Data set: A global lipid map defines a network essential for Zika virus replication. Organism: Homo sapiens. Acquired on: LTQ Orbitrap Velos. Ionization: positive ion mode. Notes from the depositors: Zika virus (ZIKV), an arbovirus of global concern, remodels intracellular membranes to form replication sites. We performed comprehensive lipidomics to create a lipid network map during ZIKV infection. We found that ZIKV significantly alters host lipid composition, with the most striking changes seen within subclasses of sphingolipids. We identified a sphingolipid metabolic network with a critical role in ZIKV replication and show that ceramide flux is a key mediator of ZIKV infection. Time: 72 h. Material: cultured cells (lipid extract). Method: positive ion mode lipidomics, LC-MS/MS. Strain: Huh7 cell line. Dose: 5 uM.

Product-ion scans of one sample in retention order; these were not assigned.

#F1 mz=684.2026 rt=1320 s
```
147.0660 47,
149.0452 332,
167.0557 52,
207.0328 53,
209.0121 24,
221.0849 473,
223.0643 72,
225.0434 333,
239.0957 166,
266.9997 65,
281.0518 175,
285.0106 224,
295.1041 34,
299.0623 161,
324.9874 36,
341.0187 1000,
355.0708 721,
359.0294 945,
400.9856 160,
415.0375 34,
418.9964 64,
429.0898 410,
475.0045 76,
489.0556 21
```

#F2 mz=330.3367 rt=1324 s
```
70.0745 302,
88.0540 469,
143.0064 601,
144.0271 306,
186.0506 1000,
220.1884 230,
230.1141 287,
243.2365 350,
249.0349 180,
254.2178 337,
268.1512 321,
270.1791 318,
272.2573 242,
288.1074 403,
292.1340 332,
311.3228 323
```

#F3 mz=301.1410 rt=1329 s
```
163.2086 138,
169.2096 155,
182.0966 66,
199.1207 46,
205.1657 49,
209.7554 98,
215.0984 272,
227.1744 105,
228.2317 51,
245.2021 1000,
259.1860 61,
274.8197 172,
285.1169 71
```

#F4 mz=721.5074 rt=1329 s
```
184.0737 1000,
209.9618 98,
293.2520 106,
351.7836 116,
370.0907 123,
574.0425 118,
588.1772 118,
615.9598 122,
657.5238 114
```

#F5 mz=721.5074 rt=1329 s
```
183.9818 413,
184.8403 87,
338.3767 44,
443.2873 58,
465.3254 44,
539.4128 62,
540.5948 45,
554.5062 53,
574.5492 70,
578.8938 43,
579.7885 126,
580.7126 1000,
581.6575 58,
595.4605 69,
600.5032 67,
617.6282 47,
623.6481 271,
661.6757 58,
662.6671 42,
663.5004 666,
664.1310 69,
674.6398 46,
676.9631 45,
677.6732 72,
685.6472 221,
694.5360 176,
703.9708 132,
704.6582 76
```

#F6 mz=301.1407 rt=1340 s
```
81.0346 168,
107.1185 101,
161.2061 113,
183.1703 44,
189.0774 710,
191.1439 121,
193.1580 54,
202.2146 106,
219.1134 152,
227.0949 119,
241.0310 186,
245.2032 1000,
255.2531 116,
257.2628 130,
273.1263 100,
280.3496 143,
284.2672 131
```

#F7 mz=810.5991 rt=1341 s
```
146.9820 1000,
184.0736 44,
467.2539 49,
605.5511 524,
627.5335 828,
751.5266 234,
810.6003 93
```

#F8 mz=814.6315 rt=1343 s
```
184.0298 1000,
550.4792 23,
629.6475 125,
753.6377 27,
754.6439 129,
755.6425 33,
796.7050 30
```

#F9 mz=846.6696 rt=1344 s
```
121.8878 58,
146.9816 100,
184.0737 1000,
274.1491 47,
280.1359 66,
283.2634 74,
304.0011 63,
375.3534 79,
504.3446 357,
506.2799 74,
506.3643 89,
533.0958 63,
564.5042 50,
627.5420 72,
677.7626 60,
705.5894 74
```

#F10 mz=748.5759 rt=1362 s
```
605.7466 103,
606.8733 219,
607.6288 1000,
608.2464 52,
624.6330 33
```

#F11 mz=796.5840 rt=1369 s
```
91.0542 31,
93.0699 20,
95.0855 54,
97.1011 22,
105.0700 26,
109.1012 29,
117.0699 15,
119.0857 48,
120.9664 16,
121.1015 23,
123.1171 21,
131.0859 19,
133.1016 35,
164.0087 26,
184.0738 264,
203.1799 63,
269.2272 17,
295.2999 16,
330.2799 37,
338.3419 15,
361.2739 15,
369.3373 379,
423.3477 31,
613.5723 15,
633.5723 15,
655.5670 374,
745.5122 24,
796.5779 1000
```

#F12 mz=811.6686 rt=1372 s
```
183.9985 696,
627.6738 68,
628.6838 31,
670.6657 92,
750.7872 88,
751.7031 1000,
752.6626 395,
753.5202 21,
793.7532 157,
794.7543 24
```

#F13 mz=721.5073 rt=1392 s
```
184.0731 1000,
505.3710 346,
530.4313 445,
581.0875 335,
667.4786 837
```

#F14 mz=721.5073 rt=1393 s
```
290.8624 93,
407.2554 83,
437.3279 145,
464.5349 176,
491.5316 92,
523.6297 103,
557.1870 85,
575.5646 185,
580.5825 616,
582.7341 124,
593.8262 82,
595.4478 152,
597.6963 314,
603.6117 101,
605.3267 149,
623.6375 651,
659.8017 97,
661.6147 310,
663.4237 758,
664.0314 118,
685.7198 1000,
686.7050 92,
688.9761 87,
694.7574 394,
702.9193 485,
703.7667 812,
704.6180 482,
712.9700 178
```

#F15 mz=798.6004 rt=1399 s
```
657.6287 1000,
658.3246 35
```

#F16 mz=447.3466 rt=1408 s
```
83.1100 40,
85.0068 335,
100.1387 105,
141.0308 916,
142.0606 435,
148.9745 51,
150.0069 33,
289.1691 721,
290.1534 1000,
307.1601 224,
308.1558 309,
308.7563 24,
440.0013 27
```

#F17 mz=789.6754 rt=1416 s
```
184.0252 1000,
184.9946 228,
186.0559 71,
770.7648 102,
771.7617 138,
789.6669 61
```

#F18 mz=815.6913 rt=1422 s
```
184.0400 1000,
185.0224 190,
186.0099 43,
796.7748 185,
797.7763 208,
798.7969 33,
815.6950 236
```

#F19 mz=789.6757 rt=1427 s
```
184.0232 1000,
184.9901 226,
186.0072 68,
604.6439 68,
770.8124 49,
771.7919 197,
789.6716 261
```

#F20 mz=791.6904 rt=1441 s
```
184.0204 1000,
184.9931 270,
185.9986 66,
606.5096 34,
650.6427 27,
666.7498 187,
667.7303 165,
761.7415 55,
772.7624 43,
773.8126 85
```

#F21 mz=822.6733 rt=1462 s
```
183.9850 1000,
763.7704 26
```

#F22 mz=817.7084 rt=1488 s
```
184.0322 1000,
185.0301 66,
757.7678 23,
798.8204 66,
799.8258 137,
801.7224 42,
817.7185 149
```

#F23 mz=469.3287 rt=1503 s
```
301.2534 117,
329.2699 1000,
351.3183 44,
409.3061 102,
410.3080 29,
411.3299 147,
450.8806 97,
452.4626 486,
453.1413 39,
453.9117 37,
460.9396 61
```

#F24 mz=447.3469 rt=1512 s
```
83.1044 26,
85.0636 316,
86.0922 83,
99.0792 250,
100.1233 83,
141.0105 768,
142.0738 499,
148.9451 107,
149.9180 32,
288.3063 116,
289.1734 730,
290.1863 1000,
291.9858 21,
307.2020 297,
308.1743 320,
430.4072 29
```

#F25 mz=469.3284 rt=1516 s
```
171.0670 49,
329.1895 1000,
409.8509 112,
411.1726 30,
423.2502 65,
435.5268 48,
451.5407 127,
452.4623 536
```

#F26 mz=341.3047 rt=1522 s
```
81.0303 186,
83.0313 123,
85.0832 115,
89.0908 21,
95.0751 276,
97.0585 318,
109.0409 192,
123.0723 175,
125.0853 53,
137.1018 147,
151.1913 73,
167.1577 26,
193.1962 33,
201.2154 26,
249.2113 129,
265.2091 33,
267.2498 481,
285.2633 1000,
323.2740 44
```

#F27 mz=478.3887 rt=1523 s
```
240.1701 920,
346.8940 1000
```

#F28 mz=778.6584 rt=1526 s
```
92.1183 75,
115.0922 90,
125.9897 76,
171.1204 188,
171.9247 85,
173.1539 84,
188.1257 80,
209.0129 347,
221.0488 438,
225.0073 206,
227.0231 173,
237.0431 1000,
239.0589 786,
243.0172 179,
253.0383 797,
255.0530 268,
271.0487 495,
362.9547 103,
371.3114 85,
421.7408 87,
455.0760 90,
477.9840 117,
491.3384 129,
524.6838 85,
526.2739 104,
568.0264 88,
582.9703 88,
603.8406 85
```

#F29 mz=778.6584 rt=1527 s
```
731.7578 75,
742.2505 23,
743.6392 1000,
760.8935 172,
761.6757 361,
762.7101 28
```

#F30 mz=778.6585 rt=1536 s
```
731.6779 70,
742.2378 23,
743.6473 1000,
744.5314 35,
760.8983 195,
761.6792 321,
762.6311 47
```
